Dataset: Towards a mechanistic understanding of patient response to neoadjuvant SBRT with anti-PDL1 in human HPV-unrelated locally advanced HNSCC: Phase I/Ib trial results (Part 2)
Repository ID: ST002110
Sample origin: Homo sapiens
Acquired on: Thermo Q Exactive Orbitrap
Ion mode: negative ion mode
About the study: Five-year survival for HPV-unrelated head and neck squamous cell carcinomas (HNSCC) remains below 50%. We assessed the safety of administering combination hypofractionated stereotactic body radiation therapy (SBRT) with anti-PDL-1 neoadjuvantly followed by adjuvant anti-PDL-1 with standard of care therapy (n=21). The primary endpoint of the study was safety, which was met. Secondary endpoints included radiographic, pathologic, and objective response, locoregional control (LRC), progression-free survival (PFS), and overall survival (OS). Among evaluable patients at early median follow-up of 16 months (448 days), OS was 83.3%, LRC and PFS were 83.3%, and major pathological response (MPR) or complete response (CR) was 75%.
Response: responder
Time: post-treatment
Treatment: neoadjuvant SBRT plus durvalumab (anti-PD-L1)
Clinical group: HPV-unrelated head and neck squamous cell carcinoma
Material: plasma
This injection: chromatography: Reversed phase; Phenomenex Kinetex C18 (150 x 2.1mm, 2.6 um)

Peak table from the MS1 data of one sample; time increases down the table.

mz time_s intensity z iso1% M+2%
221.957 282 4.3e3 - - -
161.937 282 3.6e3 - - -
130.086 283 5.6e3 - - -
129.988 283 5.3e3 - - -
202.073 283 5.1e3 - - -
158.089 283 5.1e3 - - -
220.959 283 5.0e3 - - -
172.062 283 5.0e3 - - -
217.002 283 4.3e3 - - -
199.097 283 4.3e3 - - -
134.023 283 5.1e3 - - -
145.061 283 5.1e3 - - -
178.962 283 4.4e3 - - -
136.897 285 7.6e3 - - -
93.000 286 7.3e3 - - -
239.077 286 6.1e3 - - -
159.939 286 5.1e3 - - -
172.105 286 4.5e3 - - -
96.031 286 4.3e3 - - -
161.034 286 4.1e3 - - -
221.067 286 3.9e3 - - -
157.024 286 3.8e3 - - -
144.065 286 6.1e3 - - -
164.010 286 6.0e3 - - -
164.082 286 4.9e3 - - -
248.978 286 4.4e3 - - -
106.048 286 4.3e3 - - -
131.035 287 1.5e4 - - -
173.056 288 4.6e3 - - -
154.935 288 4.5e3 - - -
120.895 288 5.4e3 - - -
130.094 288 4.9e3 - - -
123.044 288 3.8e3 - - -
106.003 289 6.4e3 - - -
149.936 289 5.9e3 - - -
83.995 289 5.5e3 - - -
293.942 289 5.5e3 - - -
307.958 289 4.5e3 - - -
112.022 289 3.8e3 - - -
142.061 290 5.4e3 - - -
109.022 290 4.8e3 - - -
129.988 290 4.3e3 - - -
202.072 290 4.3e3 - - -
131.045 290 1.0e4 - - -
183.066 290 5.0e3 - - -
209.067 290 4.6e3 - - -
92.013 290 4.4e3 - - -
178.962 290 4.4e3 - - -
131.035 290 1.6e4 - - -
111.038 290 6.4e3 - - -
121.014 290 6.0e3 - - -
162.055 290 5.3e3 - - -
174.066 290 5.2e3 - - -
164.082 290 4.8e3 - - -
243.909 290 4.7e3 - - -
133.998 290 4.5e3 - - -
83.049 290 4.4e3 - - -
121.059 290 4.2e3 - - -
133.014 291 5.3e3 - - -
141.984 292 5.3e3 - - -
154.086 293 5.2e3 - - -
83.012 293 5.2e3 - - -
213.149 293 5.0e3 - - -
124.002 293 4.4e3 - - -
76.011 293 5.5e3 - - -
130.086 293 5.5e3 - - -
114.042 294 3.8e3 - - -
107.037 295 4.1e3 - - -
126.864 295 3.8e3 - - -
118.925 296 4.6e4 - - -
92.963 296 5.3e3 - - -
158.045 296 5.0e3 - - -
80.964 296 4.6e3 - - -
109.022 297 3.8e3 - - -
243.909 297 4.6e3 - - -
131.035 298 1.3e4 - - -
76.011 298 3.9e3 - - -
202.072 299 5.0e3 - - -
93.019 299 4.5e3 - - -
